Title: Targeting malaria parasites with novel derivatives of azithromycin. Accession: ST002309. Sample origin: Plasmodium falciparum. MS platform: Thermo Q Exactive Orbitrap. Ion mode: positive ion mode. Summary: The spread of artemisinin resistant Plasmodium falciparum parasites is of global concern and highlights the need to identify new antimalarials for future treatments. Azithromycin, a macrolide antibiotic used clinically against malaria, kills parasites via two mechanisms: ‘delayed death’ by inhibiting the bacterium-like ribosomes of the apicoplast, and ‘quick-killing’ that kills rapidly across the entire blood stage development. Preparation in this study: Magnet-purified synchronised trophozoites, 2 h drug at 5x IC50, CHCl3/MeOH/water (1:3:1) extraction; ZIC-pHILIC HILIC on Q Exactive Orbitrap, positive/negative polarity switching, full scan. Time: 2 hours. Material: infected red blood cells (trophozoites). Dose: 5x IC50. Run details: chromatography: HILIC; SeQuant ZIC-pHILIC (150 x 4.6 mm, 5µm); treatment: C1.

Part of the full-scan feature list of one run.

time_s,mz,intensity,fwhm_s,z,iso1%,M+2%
931,253.079,5.0e4,9,-,-,-
931,497.337,4.5e4,11,-,-,-
931,342.265,3.9e4,23,-,-,-
931,221.042,3.9e4,8,-,-,-
931,450.018,2.8e4,8,-,-,-
932,291.036,4.1e4,7,-,-,-
932,227.152,4.1e4,7,-,-,-
932,227.138,3.0e4,8,-,-,-
932,340.096,2.5e4,9,-,-,-
932,288.119,2.5e4,7,-,-,-
933,269.053,5.1e4,12,-,-,-
933,300.841,3.4e4,15,-,-,-
933,190.108,2.6e4,10,-,-,-
934,428.036,1.2e5,19,-,-,-
934,213.048,3.7e4,9,-,-,-
935,178.903,6.3e4,38,-,-,-
935,235.092,6.2e4,9,-,-,-
935,229.022,6.2e4,13,-,-,-
935,209.069,6.2e4,29,-,-,-
935,231.122,4.3e4,15,-,-,-
935,233.042,4.3e4,26,-,-,-
935,266.865,3.8e4,18,-,-,-
936,191.066,9.9e4,11,-,-,-
936,212.129,3.7e4,10,-,-,-
937,272.233,3.2e4,10,-,-,-
937,235.118,2.7e4,12,-,-,-
938,94.930,8.7e4,17,-,-,-
938,688.731,5.7e4,8,-,-,-
938,215.095,3.6e4,9,-,-,-
938,340.831,3.4e4,7,-,-,-
938,326.281,2.9e4,13,-,-,-
939,176.103,7.2e4,13,-,-,-
939,340.178,4.7e4,18,-,-,-
939,203.944,4.0e4,6,-,-,-
939,227.214,3.2e4,10,-,-,-
939,453.449,2.9e4,22,-,-,-
940,144.006,8.7e4,9,-,-,-
940,128.032,2.9e4,9,-,-,-
941,181.962,8.3e4,9,-,-,-
941,658.615,5.4e4,15,-,-,-
